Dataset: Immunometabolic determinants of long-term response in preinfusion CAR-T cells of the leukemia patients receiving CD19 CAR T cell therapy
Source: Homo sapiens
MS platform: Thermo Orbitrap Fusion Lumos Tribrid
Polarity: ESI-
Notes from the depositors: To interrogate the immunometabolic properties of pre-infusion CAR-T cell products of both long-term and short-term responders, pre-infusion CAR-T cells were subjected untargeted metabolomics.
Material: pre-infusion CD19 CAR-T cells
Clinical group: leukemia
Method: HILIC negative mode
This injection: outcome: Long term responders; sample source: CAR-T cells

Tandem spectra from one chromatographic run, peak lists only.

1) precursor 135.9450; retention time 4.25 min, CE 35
135.9446 (28), 109.9416 (100), 93.0284 (4), 92.0251 (5), 80.9648 (2), 79.9570 (1), 66.0094 (1), 65.0142 (1)

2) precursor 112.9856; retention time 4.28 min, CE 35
112.9853 (3), 68.9955 (100)

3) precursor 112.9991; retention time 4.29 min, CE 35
68.9955 (100)

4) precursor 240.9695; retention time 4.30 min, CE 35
222.9906 (3), 197.1548 (3), 117.0538 (2), 108.9686 (2), 99.0449 (2), 87.0085 (2), 61.9881 (5), 59.0136 (100), 57.0344 (3), 56.9494 (2), 55.9005 (2)

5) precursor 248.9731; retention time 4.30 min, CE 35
248.9729 (100), 220.8705 (1), 178.9832 (1), 163.0771 (1), 133.1341 (1), 130.0123 (1), 112.9852 (1), 61.9880 (3), 60.9940 (1), 59.0136 (2)

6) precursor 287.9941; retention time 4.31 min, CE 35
229.9824 (1), 229.8858 (1), 228.9741 (7), 204.9735 (9), 203.9726 (4), 162.9628 (1), 144.9519 (4), 143.9516 (2), 61.9881 (1), 60.0169 (12), 59.0136 (100)

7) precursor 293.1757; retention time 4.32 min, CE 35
293.1765 (8), 274.8808 (4), 249.1856 (4), 236.1051 (60), 232.9841 (1), 232.9242 (3), 221.1543 (100), 220.1465 (48), 218.0941 (1), 214.9129 (1), 205.1230 (7), 193.1595 (11), 192.1153 (11), 177.0919 (6), 164.0834 (1), 162.9910 (1), 136.0890 (6), 96.9597 (3), 71.0135 (5), 61.9880 (5), 59.0135 (4)

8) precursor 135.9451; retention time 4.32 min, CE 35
135.9448 (27), 109.9418 (100), 93.0286 (2), 92.0252 (3), 80.9649 (1), 66.0095 (1), 65.0143 (1)

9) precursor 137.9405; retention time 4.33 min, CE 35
137.9401 (28), 111.9371 (100), 108.0214 (9), 94.0296 (2)

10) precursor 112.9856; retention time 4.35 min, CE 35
112.9853 (3), 68.9954 (100)

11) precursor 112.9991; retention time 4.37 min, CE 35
68.9954 (100)

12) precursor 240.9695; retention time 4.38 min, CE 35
197.1542 (4), 197.1169 (2), 196.9797 (3), 87.0087 (4), 61.9882 (4), 59.0135 (100)

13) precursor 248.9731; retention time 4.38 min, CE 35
248.9729 (100), 205.1597 (1), 195.0226 (1), 112.9853 (2), 79.9571 (2), 68.9956 (2), 61.9880 (3), 59.0136 (2)

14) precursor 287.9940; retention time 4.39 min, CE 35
229.9814 (1), 228.9737 (6), 204.9733 (8), 203.9726 (3), 186.9629 (2), 162.9623 (2), 144.9519 (4), 143.9517 (2), 61.9881 (2), 60.0169 (12), 59.0135 (100)

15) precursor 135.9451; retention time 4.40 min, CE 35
135.9446 (28), 109.9416 (100), 93.0284 (2), 92.0251 (2), 65.0142 (1)

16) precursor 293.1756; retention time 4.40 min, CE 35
293.1761 (10), 274.8804 (7), 249.1857 (4), 245.1124 (1), 241.2134 (1), 236.1053 (61), 232.9837 (1), 232.9241 (4), 221.1544 (100), 220.1465 (50), 218.0957 (2), 214.9139 (3), 212.8527 (1), 205.1232 (4), 193.1596 (11), 192.1155 (10), 183.0331 (1), 177.0919 (5), 136.0944 (1), 136.0891 (5), 117.1361 (1), 72.0187 (1), 71.0137 (5), 68.0279 (1), 66.9140 (1), 61.9881 (4), 59.0136 (3), 58.0115 (1)

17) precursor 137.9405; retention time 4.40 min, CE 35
137.9402 (28), 111.9372 (100), 108.0214 (6), 93.0345 (1)

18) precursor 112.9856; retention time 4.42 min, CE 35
112.9853 (3), 68.9955 (100)

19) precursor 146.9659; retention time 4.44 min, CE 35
61.9881 (100), 59.0136 (1), 57.9754 (3)

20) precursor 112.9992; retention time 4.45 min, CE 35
68.9954 (100)

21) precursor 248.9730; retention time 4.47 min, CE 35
248.9728 (100), 163.1767 (1), 112.9853 (2), 68.9955 (1), 61.9881 (2), 59.0135 (1)

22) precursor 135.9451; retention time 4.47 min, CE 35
135.9445 (28), 109.9416 (100), 93.0284 (2), 92.0250 (2)

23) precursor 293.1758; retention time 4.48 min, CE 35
293.1760 (10), 275.8810 (1), 275.1407 (1), 274.8807 (8), 252.9895 (1), 249.1857 (4), 236.1051 (59), 232.9844 (3), 232.9242 (7), 221.1542 (100), 220.1463 (51), 218.0942 (3), 214.9136 (5), 205.1225 (5), 193.1593 (12), 192.1153 (11), 183.8118 (1), 178.2293 (1), 177.0915 (4), 170.8183 (1), 136.0889 (5), 111.9221 (1), 96.9599 (2), 75.9247 (1), 71.0137 (3), 61.9881 (5), 60.0170 (1), 59.0136 (4)

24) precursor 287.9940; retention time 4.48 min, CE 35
229.8847 (2), 228.9738 (7), 227.9727 (1), 204.9734 (9), 203.9725 (3), 162.9626 (2), 161.9623 (1), 144.9518 (4), 143.9516 (2), 61.9881 (2), 60.0169 (13), 59.0135 (100)

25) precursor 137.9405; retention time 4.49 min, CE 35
137.9400 (27), 111.9370 (100), 108.0213 (7), 94.0296 (1), 93.0344 (1)

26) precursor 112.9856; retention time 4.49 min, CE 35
112.9852 (3), 68.9954 (100)

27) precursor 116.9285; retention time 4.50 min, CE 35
116.9283 (84), 99.9255 (100), 89.0143 (3), 75.0085 (4), 73.0293 (5), 71.0501 (1), 71.0138 (1), 59.0136 (11)

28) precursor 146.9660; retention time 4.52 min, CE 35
61.9880 (100), 59.0135 (2), 57.9753 (2)

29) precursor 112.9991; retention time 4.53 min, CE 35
68.9955 (100)

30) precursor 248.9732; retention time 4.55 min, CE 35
248.9728 (100), 124.9115 (1), 112.9855 (1), 85.1039 (1), 71.9650 (1), 68.9955 (3), 61.9882 (2), 59.0136 (1)

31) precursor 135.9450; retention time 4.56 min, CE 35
135.9447 (29), 109.9417 (100), 93.0285 (4), 92.0252 (5), 65.0142 (2)

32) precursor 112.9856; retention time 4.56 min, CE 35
112.9852 (3), 68.9954 (100)

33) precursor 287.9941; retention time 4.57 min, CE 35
229.8843 (2), 228.9738 (7), 227.9724 (1), 204.9734 (8), 203.9723 (3), 186.9622 (2), 162.9623 (1), 144.9519 (4), 143.9516 (2), 61.9880 (2), 60.0169 (12), 59.0135 (100)

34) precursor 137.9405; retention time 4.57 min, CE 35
137.9400 (27), 111.9371 (100), 108.0213 (9), 94.0375 (2), 94.0297 (2), 93.0344 (1), 92.0262 (1), 66.0347 (1)

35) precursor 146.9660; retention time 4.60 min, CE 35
61.9881 (100), 59.0136 (1), 57.9754 (3)

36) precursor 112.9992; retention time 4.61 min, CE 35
68.9955 (100)

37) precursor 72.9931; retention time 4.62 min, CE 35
72.9951 (25), 72.9927 (100), 62.2948 (27), 61.8230 (30), 54.3039 (30), 51.9201 (31)

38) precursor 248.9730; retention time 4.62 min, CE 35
248.9729 (100), 169.1610 (1), 112.9853 (3), 94.1301 (1), 92.0582 (1), 68.9956 (4), 61.9880 (2), 59.0280 (2), 59.0136 (2), 54.9450 (1)

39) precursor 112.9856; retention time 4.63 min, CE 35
112.9852 (3), 68.9954 (100)

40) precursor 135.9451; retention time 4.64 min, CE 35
135.9448 (29), 109.9418 (100), 93.0285 (10), 93.0222 (2), 92.0252 (11), 66.0177 (1), 66.0095 (2), 65.9984 (1), 65.0142 (4)

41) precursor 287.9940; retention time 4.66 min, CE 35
253.9206 (1), 249.8186 (1), 244.9072 (1), 229.8849 (3), 228.9738 (5), 204.9734 (9), 203.9725 (4), 162.9615 (2), 144.9517 (3), 143.9518 (1), 126.9413 (1), 75.1084 (1), 61.9881 (2), 60.0169 (12), 59.0135 (100)

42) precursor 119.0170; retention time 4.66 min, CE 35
59.0135 (100)

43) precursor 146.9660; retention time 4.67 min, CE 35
61.9881 (100), 59.0136 (2), 57.9754 (2)

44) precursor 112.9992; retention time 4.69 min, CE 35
112.9990 (1), 68.9955 (100)

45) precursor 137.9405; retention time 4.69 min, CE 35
137.9400 (26), 111.9371 (100), 108.0213 (12), 95.0247 (1), 94.0376 (1), 94.0296 (3), 93.0342 (4)

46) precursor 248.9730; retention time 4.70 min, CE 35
248.9728 (100), 204.9816 (1), 198.1242 (1), 178.1396 (2), 138.1232 (1), 112.9855 (2), 69.9403 (1), 68.9954 (2), 61.9881 (2), 59.0774 (1)

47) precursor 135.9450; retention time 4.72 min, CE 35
135.9447 (28), 109.9418 (100), 93.0285 (11), 93.0222 (3), 92.0252 (15), 66.0177 (2), 66.0095 (2), 65.0143 (3)

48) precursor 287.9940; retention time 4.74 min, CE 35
264.7150 (1), 232.9245 (2), 229.9826 (1), 229.8850 (3), 228.9741 (5), 207.0850 (2), 204.9736 (7), 203.9723 (3), 162.9621 (1), 144.9519 (3), 143.9517 (2), 126.9409 (1), 61.9881 (2), 60.0169 (10), 59.0136 (100)

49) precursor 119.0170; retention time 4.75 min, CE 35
59.0135 (100)

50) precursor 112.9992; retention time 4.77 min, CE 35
112.9989 (1), 68.9954 (100)

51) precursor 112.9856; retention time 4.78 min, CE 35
112.9853 (3), 68.9955 (100)
